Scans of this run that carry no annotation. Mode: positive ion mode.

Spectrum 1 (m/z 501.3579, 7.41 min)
m/z          int (%)
58.914       1
131.076      1
259.142      1
443.284      1
467.313      8
467.816      3
468.315      1
487.308      1
498.331      2
498.366      2
499.375      9
501.358      100

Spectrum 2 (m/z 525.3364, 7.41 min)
m/z          int (%)
86.100       2
104.113      8
117.058      1
117.097      2
125.005      3
131.073      2
165.094      1
175.138      1
184.078      39
233.183      1
258.112      2
331.178      1
341.306      5
342.313      1
353.314      1
389.218      1
447.262      2
489.329      2
489.825      1
496.332      5
496.837      3
505.312      1
506.365      1
523.308      1
525.336      100

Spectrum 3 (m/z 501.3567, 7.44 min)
m/z          int (%)
107.090      3
121.108      1
123.125      1
230.120      1
307.157      2
461.271      1
467.311      10
467.815      5
498.320      2
498.368      4
499.303      3
499.379      15
501.356      100

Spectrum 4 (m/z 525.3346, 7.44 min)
m/z          int (%)
86.102       2
104.112      8
120.085      1
125.005      2
155.018      1
173.027      1
184.077      32
185.082      1
255.159      1
258.110      1
313.200      2
331.182      1
341.310      5
342.310      1
354.307      2
371.236      1
389.214      3
447.265      2
489.326      1
496.334      4
496.832      3
505.297      3
506.359      2
523.321      1
525.336      100

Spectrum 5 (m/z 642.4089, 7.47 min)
m/z          int (%)
99.087       1
103.081      2
117.097      3
131.076      7
165.096      25
166.099      2
175.138      2
199.025      2
233.180      1
259.142      1
291.217      1
314.274      1
341.126      2
346.275      1
391.192      1
429.378      2
465.367      1
469.311      1
469.367      28
470.370      6
606.400      11
606.899      6
607.399      3
613.905      1
627.382      1
642.408      100

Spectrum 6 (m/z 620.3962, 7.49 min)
m/z          int (%)
99.084       1
103.045      1
103.080      1
109.105      1
117.096      4
131.076      8
175.138      2
189.115      1
230.122      1
233.183      1
321.240      1
353.205      2
354.205      1
371.214      1
447.294      1
463.255      1
540.000      1
579.333      1
584.384      9
584.885      7
585.391      4
585.881      1
591.390      1
591.895      1
617.396      2
618.418      1
620.396      100

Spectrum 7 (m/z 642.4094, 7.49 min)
m/z          int (%)
103.079      1
117.096      5
131.076      6
133.091      2
165.096      12
166.099      1
175.138      3
199.024      2
233.178      1
279.235      1
429.289      1
447.295      1
449.242      1
465.368      1
469.366      17
470.367      4
507.279      1
565.318      1
606.397      7
606.899      6
607.395      1
607.441      1
607.909      1
613.406      3
614.405      1
623.362      1
639.376      1
642.409      100

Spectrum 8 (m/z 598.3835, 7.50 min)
m/z          int (%)
81.039       1
103.045      1
103.083      1
109.105      1
117.096      2
123.052      1
131.074      6
142.942      1
175.135      2
189.115      1
233.178      1
317.182      1
337.258      1
419.223      1
477.272      1
562.374      9
562.871      6
563.377      2
563.875      1
569.375      3
569.874      1
598.383      100

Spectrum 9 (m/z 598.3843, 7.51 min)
m/z          int (%)
99.087       1
103.044      1
117.097      2
131.074      2
147.069      1
157.128      1
175.139      2
233.183      1
279.235      1
291.226      1
313.201      1
419.232      1
429.284      1
447.303      1
457.335      1
462.271      1
477.268      1
562.323      1
562.371      5
562.872      3
563.369      1
569.380      2
569.887      1
570.382      1
595.291      1
596.305      1
598.384      100

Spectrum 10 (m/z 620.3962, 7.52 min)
m/z          int (%)
81.037       1
103.045      1
103.080      1
117.096      4
131.075      3
157.109      1
165.097      1
175.137      2
186.128      1
233.178      1
289.126      1
347.169      1
389.259      1
405.217      1
429.291      1
463.257      1
521.297      1
540.014      1
545.371      1
584.384      3
584.888      3
585.387      1
591.396      2
591.898      1
617.395      1
618.407      1
620.395      100

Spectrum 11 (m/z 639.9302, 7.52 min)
m/z          int (%)
87.050       18
99.085       23
103.042      33
117.096      97
131.076      43
133.090      16
157.126      16
165.095      100
175.137      66
176.141      15
186.128      20
233.179      30
235.120      16
313.202      25
333.155      21
371.248      14
389.255      21
391.194      35
469.370      23
507.284      15
565.314      14
606.394      52
606.910      20
613.398      32
613.909      29
635.933      17
636.423      58
636.920      32

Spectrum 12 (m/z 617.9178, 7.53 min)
m/z          int (%)
99.086       17
103.043      24
108.091      18
117.097      100
131.075      36
157.107      18
163.101      17
165.095      27
175.137      85
233.176      24
255.158      17
289.129      19
313.203      18
347.171      43
371.245      19
389.250      28
405.213      20
429.292      16
463.250      18
521.294      20
579.330      22
584.385      89
584.887      54
585.385      33
591.399      67
591.896      39
615.383      44
616.342      50

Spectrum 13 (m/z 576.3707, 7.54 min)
m/z          int (%)
99.086       1
103.043      2
103.081      1
105.076      1
117.095      2
131.076      2
133.106      1
175.137      3
230.124      1
233.180      1
276.070      1
331.217      1
375.201      1
389.253      1
433.243      2
491.283      1
540.361      5
540.862      2
541.364      1
545.378      1
547.364      2
547.872      2
548.388      1
549.334      1
573.356      1
576.369      100

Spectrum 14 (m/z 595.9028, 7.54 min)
m/z          int (%)
99.086       25
103.044      43
108.092      21
115.081      24
117.096      100
131.075      32
136.049      18
157.128      22
175.137      64
176.141      17
233.178      53
255.161      31
303.142      21
313.204      18
331.209      16
361.184      38
389.253      21
419.227      42
429.287      18
457.328      16
477.271      26
487.329      18
535.316      20
562.366      27
562.878      24
569.382      52
569.881      41
593.347      40

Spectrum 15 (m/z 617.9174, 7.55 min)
m/z          int (%)
87.048       16
99.085       30
103.044      23
115.080      22
117.096      100
131.075      25
133.090      22
157.126      21
165.092      30
175.138      68
233.182      28
289.130      19
313.204      17
347.173      30
389.251      20
405.212      26
463.253      26
487.321      16
521.295      19
579.333      33
584.384      38
584.885      27
591.391      69
591.894      27
614.404      30
614.913      24
615.399      30
616.340      49

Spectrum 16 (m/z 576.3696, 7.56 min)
m/z          int (%)
59.057       1
87.049       1
103.045      1
108.091      1
117.096      4
131.076      1
137.112      1
157.127      1
175.138      2
216.104      1
233.177      1
255.158      1
276.066      1
317.156      1
375.203      2
389.252      1
433.244      1
434.249      1
491.285      1
540.355      2
540.862      1
547.368      3
547.871      2
548.373      1
549.322      1
550.329      1
573.341      1
576.369      100

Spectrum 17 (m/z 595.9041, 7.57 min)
m/z          int (%)
87.050       47
99.084       21
103.045      73
115.081      22
117.095      100
131.074      29
147.069      28
175.136      63
233.178      46
303.145      21
313.205      18
331.212      22
361.186      54
371.242      24
389.262      18
419.228      47
462.269      15
477.271      38
535.309      34
562.372      28
562.879      21
563.372      21
569.383      75
569.887      48
592.396      19
592.900      16
593.349      39
594.346      24

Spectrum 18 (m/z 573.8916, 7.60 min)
m/z          int (%)
99.087       37
103.044      89
108.090      23
115.080      26
117.096      100
131.076      46
157.127      49
175.137      99
186.129      37
216.102      27
235.209      24
253.217      29
255.159      41
276.071      30
313.203      37
317.159      44
371.240      23
375.203      53
389.265      26
433.239      73
491.286      64
540.355      70
540.863      31
547.361      74
547.869      66
548.371      33
549.327      64
572.331      43

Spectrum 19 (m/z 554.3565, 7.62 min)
m/z          int (%)
117.096      6
131.076      1
142.944      2
175.139      1
230.125      1
233.173      1
313.197      1
331.212      1
389.220      2
447.262      2
495.343      1
505.302      1
518.349      2
525.352      3
525.858      4
526.350      1
526.864      1
551.308      1
551.385      1
554.358      100

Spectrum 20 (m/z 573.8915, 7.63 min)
m/z          int (%)
87.049       29
103.044      64
115.081      29
117.094      100
131.075      31
133.091      41
157.128      26
175.140      81
233.181      35
276.068      31
332.215      25
371.233      47
375.199      55
376.201      28
389.261      32
433.239      46
491.287      77
547.367      93
547.865      58
548.372      39
549.321      30
550.336      25
570.384      37
572.347      46

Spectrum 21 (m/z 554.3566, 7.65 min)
m/z          int (%)
95.088       1
115.078      1
117.060      1
117.098      4
131.076      2
142.943      1
145.090      1
175.103      1
175.135      2
233.179      1
313.204      2
331.180      1
331.218      1
389.217      2
389.258      2
429.292      1
447.265      1
447.298      1
505.306      1
506.305      1
518.363      1
518.846      1
525.353      6
525.853      3
526.360      2
545.373      1
551.685      1
554.356      100

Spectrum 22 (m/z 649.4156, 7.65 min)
m/z          int (%)
81.038       1
103.081      4
117.096      3
131.075      19
132.078      2
133.092      2
175.135      2
189.116      2
233.178      2
255.159      1
259.145      2
443.272      1
470.370      2
523.307      1
526.260      1
613.405      20
613.908      13
614.401      4
614.908      2
637.381      1
645.378      1
645.884      2
646.388      2
646.458      2
647.437      3
649.418      100

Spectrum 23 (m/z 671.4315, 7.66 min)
m/z          int (%)
89.066       1
99.085       1
103.082      3
117.095      3
131.075      15
132.074      2
133.091      1
175.137      2
189.115      2
230.116      1
233.173      1
279.237      3
403.234      1
635.422      11
635.921      14
636.425      5
636.932      1
667.430      1
668.413      1
669.431      1
671.430      100

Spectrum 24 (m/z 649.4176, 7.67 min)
m/z          int (%)
89.065       1
95.091       1
103.079      3
117.094      2
131.075      16
132.077      1
133.087      1
175.137      4
233.174      1
247.158      1
255.159      1
277.203      1
279.236      2
280.239      1
313.203      1
327.162      1
403.226      1
463.254      1
521.297      1
613.405      19
613.857      2
613.907      12
614.336      1
614.416      4
614.920      1
646.390      2
647.454      2
649.416      100

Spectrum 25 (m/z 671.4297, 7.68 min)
m/z          int (%)
103.045      1
103.080      2
117.096      6
131.075      8
132.078      1
133.090      2
175.138      3
189.113      1
233.181      2
279.235      2
291.222      1
371.241      1
389.256      1
391.201      1
403.235      1
449.237      1
635.418      7
635.921      6
636.427      3
636.916      1
642.427      2
668.391      1
669.388      1
669.437      2
671.430      100

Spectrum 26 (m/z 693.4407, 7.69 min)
m/z          int (%)
81.074       1
99.092       1
103.043      2
103.081      1
117.096      7
131.074      4
175.137      3
189.117      1
233.178      2
255.163      1
291.218      2
371.249      1
377.182      2
551.311      2
609.346      1
657.437      5
657.935      3
658.432      1
664.436      2
664.934      1
668.388      2
690.447      3
691.440      1
693.441      100

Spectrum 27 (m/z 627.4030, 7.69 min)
m/z          int (%)
87.049       2
103.045      1
103.079      2
117.095      3
131.074      11
137.102      1
175.140      2
189.117      1
230.121      1
233.182      1
247.158      1
335.253      1
477.266      1
567.367      1
591.394      14
591.893      7
592.397      4
623.879      1
625.409      1
627.402      100

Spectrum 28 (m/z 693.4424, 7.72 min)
m/z          int (%)
99.085       1
103.043      1
115.081      1
117.096      5
131.078      2
157.108      1
175.136      5
186.127      1
233.180      2
255.156      1
313.201      2
319.138      1
371.246      1
377.177      2
389.253      1
435.221      1
493.263      1
551.305      2
609.342      1
657.436      2
657.932      1
664.442      2
664.938      1
667.392      2
690.456      1
691.428      1
691.926      1
693.443      100

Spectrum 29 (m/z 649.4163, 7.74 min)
m/z          int (%)
87.050       1
99.086       1
103.043      1
108.090      1
117.096      3
131.075      1
157.110      1
175.138      2
186.129      1
233.179      1
255.160      1
313.202      2
335.257      5
336.259      1
347.171      2
389.252      1
405.211      1
447.296      1
463.254      1
521.297      1
579.335      1
613.404      1
620.416      2
620.909      1
621.422      1
637.376      1
647.410      1
649.416      100

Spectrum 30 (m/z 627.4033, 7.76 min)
m/z          int (%)
87.050       1
99.086       1
103.044      1
115.081      1
117.096      3
131.076      1
147.069      1
157.109      1
157.127      2
175.137      3
186.128      1
205.111      1
233.179      2
313.199      1
331.211      1
361.185      2
371.243      1
389.254      1
419.227      2
477.272      1
535.309      2
545.361      1
591.894      1
593.351      2
598.406      2
598.902      1
599.401      1
627.404      100

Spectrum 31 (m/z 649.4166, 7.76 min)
m/z          int (%)
103.043      1
108.090      1
115.081      1
117.096      4
131.075      1
157.109      1
157.127      1
175.137      3
186.130      2
233.177      1
255.159      1
313.200      1
335.261      2
347.170      2
389.251      1
405.208      2
463.251      2
471.387      3
521.296      2
579.339      2
580.344      1
613.405      1
620.416      3
620.920      1
637.379      2
638.378      1
647.417      2
649.417      100

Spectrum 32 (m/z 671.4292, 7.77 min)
m/z          int (%)
99.085       1
117.097      6
131.075      2
157.111      1
158.082      1
175.137      4
176.145      1
186.130      2
233.180      2
275.113      1
313.201      2
333.158      1
348.289      1
389.259      1
447.295      1
449.235      2
507.282      2
565.322      1
566.331      1
623.371      2
635.394      1
635.426      1
635.914      1
642.422      2
642.927      2
643.424      2
669.398      1
671.430      100

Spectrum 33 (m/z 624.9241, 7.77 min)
m/z          int (%)
81.037       17
87.050       26
99.086       23
103.044      31
117.097      67
147.070      17
157.108      39
157.127      23
175.137      53
186.130      32
205.110      24
233.179      28
303.143      18
313.199      30
331.214      16
361.185      24
389.253      18
419.229      42
429.285      15
477.267      26
535.308      25
593.348      35
598.402      48
598.901      27
599.398      17
621.425      19
622.030      100
623.035      19

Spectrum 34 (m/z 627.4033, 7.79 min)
m/z          int (%)
87.049       1
99.086       1
103.044      1
115.079      1
117.097      3
147.068      1
157.109      1
175.138      2
186.129      1
233.179      1
303.144      1
313.204      1
331.213      1
361.191      2
371.244      1
389.253      1
419.227      2
429.286      1
447.297      1
477.275      2
535.312      2
536.314      1
591.395      1
593.348      2
598.402      2
598.903      2
599.408      1
627.404      100

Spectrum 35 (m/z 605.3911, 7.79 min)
m/z          int (%)
87.049       1
99.085       2
103.044      1
117.095      4
131.074      1
161.086      1
165.096      9
166.101      1
175.138      3
233.180      1
255.160      1
317.160      1
331.215      1
371.246      1
375.199      2
389.253      1
433.241      2
487.326      1
491.287      2
547.701      1
549.326      1
569.379      1
576.392      3
576.884      1
577.393      1
602.053      1
603.424      1
605.390      100

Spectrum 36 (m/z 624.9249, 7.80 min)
m/z          int (%)
87.051       11
99.087       13
103.044      18
115.079      10
117.096      56
131.076      11
157.108      13
175.137      35
233.179      25
255.162      10
313.203      18
331.210      17
361.186      24
419.232      23
429.290      9
477.263      28
535.312      27
539.999      14
593.356      10
598.403      30
598.900      20
599.405      13
621.422      26
621.912      19
622.029      100
622.425      9
623.032      23
623.369      10

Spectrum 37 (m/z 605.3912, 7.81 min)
m/z          int (%)
103.045      3
115.082      1
117.096      3
157.109      1
157.127      1
161.085      1
165.095      6
175.137      2
186.127      1
233.178      1
313.206      1
317.158      1
375.203      2
389.252      1
433.242      2
447.294      1
471.346      1
491.287      2
547.363      1
547.691      1
549.332      1
569.383      1
576.391      2
576.896      1
602.043      1
602.393      1
603.405      1
605.391      100

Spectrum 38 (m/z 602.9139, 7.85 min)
m/z          int (%)
87.050       50
99.086       32
115.080      43
117.096      73
131.072      35
149.140      28
157.105      30
161.086      30
165.092      72
173.136      34
175.139      100
233.176      42
375.195      50
433.239      74
491.284      72
542.689      58
543.019      30
545.368      43
549.327      52
550.326      38
569.383      29
576.390      83
576.896      49
599.401      85
599.904      46
601.357      31

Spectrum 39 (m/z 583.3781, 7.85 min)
m/z          int (%)
87.049       1
115.082      1
117.060      1
117.096      3
131.073      2
145.092      1
175.109      1
175.138      3
186.127      1
233.182      1
313.208      1
331.180      1
331.207      1
371.242      1
389.215      1
389.250      2
447.253      1
505.318      1
528.016      2
545.350      1
547.365      1
554.379      4
554.877      2
563.338      2
564.345      1
580.367      1
581.353      1
583.376      100

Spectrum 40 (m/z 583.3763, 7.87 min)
m/z          int (%)
99.086       1
117.059      2
117.096      2
157.104      1
175.136      2
313.202      2
331.214      1
339.291      1
389.215      2
390.219      1
447.259      2
448.252      1
505.302      1
506.299      1
528.015      1
547.372      1
554.375      5
554.883      3
555.369      2
563.333      1
581.340      1
583.376      100

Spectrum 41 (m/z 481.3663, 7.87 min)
m/z          int (%)
179.070      12
329.187      9
331.201      11
479.318      16
479.350      19
481.367      100

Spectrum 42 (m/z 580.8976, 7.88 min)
m/z          int (%)
81.038       20
117.059      18
117.096      64
131.076      23
145.091      20
157.108      24
175.138      44
233.180      18
331.183      25
331.210      25
389.213      58
389.252      33
429.251      15
429.286      15
447.255      29
448.271      16
487.330      15
505.310      27
554.381      100
554.880      40
555.371      24
563.343      21
577.390      32

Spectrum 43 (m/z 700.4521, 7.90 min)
m/z          int (%)
99.086       1
103.045      2
108.092      1
115.082      1
117.095      6
131.075      4
133.091      1
157.106      1
158.078      1
175.138      5
176.140      1
215.152      1
233.176      3
313.198      2
331.211      1
371.249      2
389.254      2
429.288      1
507.287      1
565.326      1
623.362      1
664.441      3
664.936      1
671.443      1
671.954      1
681.401      1
698.485      1
700.451      100

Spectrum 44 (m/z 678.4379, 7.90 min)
m/z          int (%)
59.057       1
115.079      2
117.096      6
131.075      6
157.128      1
163.100      1
165.094      1
175.137      5
176.142      1
233.180      4
347.169      1
405.199      1
463.249      1
579.319      1
642.423      6
642.936      2
643.413      2
649.430      2
674.905      1
675.415      2
676.414      2
678.437      100

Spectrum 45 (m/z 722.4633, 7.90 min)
m/z          int (%)
87.050       1
103.044      1
117.097      4
131.074      2
157.107      2
157.126      1
175.138      5
186.126      2
233.179      2
255.161      1
313.201      2
331.217      1
371.244      1
377.179      1
389.257      2
435.217      1
447.296      1
505.333      1
551.299      1
563.373      1
609.348      2
667.386      2
668.391      1
693.456      1
693.961      1
719.506      1
720.482      1
722.463      100

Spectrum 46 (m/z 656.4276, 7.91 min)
m/z          int (%)
99.085       1
103.082      1
115.079      1
117.096      3
131.075      7
157.109      1
175.138      5
176.142      1
201.118      1
233.176      2
313.200      1
327.182      1
371.238      1
389.252      1
419.224      1
443.268      1
447.297      2
535.309      1
596.064      1
620.411      7
620.914      5
621.918      2
627.433      2
627.919      1
651.384      1
652.890      2
653.402      2
656.424      100

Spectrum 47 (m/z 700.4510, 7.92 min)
m/z          int (%)
87.050       2
103.045      2
115.082      1
117.096      7
133.090      1
157.109      1
157.127      2
175.137      5
176.140      1
186.129      3
233.179      3
255.159      1
313.200      2
331.212      1
333.155      1
389.255      2
391.193      2
449.239      2
505.329      1
565.327      2
623.367      2
664.447      1
664.943      1
671.444      1
671.951      2
681.401      3
682.407      1
700.451      100

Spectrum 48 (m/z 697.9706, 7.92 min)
m/z          int (%)
81.040       18
87.051       24
99.087       21
117.096      84
131.075      33
147.070      19
158.078      18
175.137      100
186.128      42
233.179      62
291.219      17
313.200      21
333.157      27
371.247      21
389.255      27
391.199      25
447.294      21
449.236      26
507.281      30
565.324      22
623.365      36
664.449      17
671.452      30
671.950      24
681.403      38
694.465      83
694.966      29
695.453      25

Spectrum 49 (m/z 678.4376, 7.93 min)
m/z          int (%)
87.049       1
99.088       1
103.044      2
108.090      1
115.080      2
117.096      6
131.075      1
157.126      2
175.136      3
186.130      2
233.181      2
255.161      1
313.205      2
371.242      1
389.255      1
405.212      1
447.294      1
505.341      1
521.296      1
579.332      1
580.336      1
637.373      1
642.432      1
642.941      1
649.438      1
649.935      1
676.459      1
678.438      100

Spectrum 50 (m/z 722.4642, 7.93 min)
m/z          int (%)
99.085       2
115.080      1
117.096      5
131.075      2
157.108      1
175.137      5
180.094      1
186.127      1
215.148      1
233.180      2
313.201      1
319.138      1
331.208      1
377.180      2
389.250      2
435.220      1
447.297      2
493.264      1
545.369      1
551.309      1
609.345      2
667.384      3
668.382      1
686.417      2
693.468      2
693.971      2
719.525      1
722.464      100

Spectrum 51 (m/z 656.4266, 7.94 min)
m/z          int (%)
99.087       2
115.082      1
117.096      5
131.074      2
157.127      1
175.138      4
186.128      1
233.179      1
255.160      1
291.224      1
313.205      1
361.190      1
371.246      1
389.249      1
419.226      2
429.283      1
447.295      1
477.274      1
535.310      1
593.349      1
596.064      1
596.400      1
620.418      2
620.917      1
627.419      2
627.913      1
651.392      1
656.424      100

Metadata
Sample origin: Mus musculus
MS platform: impact
Treatment: Trypanosoma cruzi infection (CL+Luc)
Health: Chagas disease (infected)
Time: day 35 post-infection
Material: feces
Latitude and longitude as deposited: 32.84 N, 117.26 W
Method: LC-MS C18 positive ESI, maXis Impact
Infection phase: post
Extract: 50% methanol
Keywords: Chagas, fecal, Trypanosoma cruzi
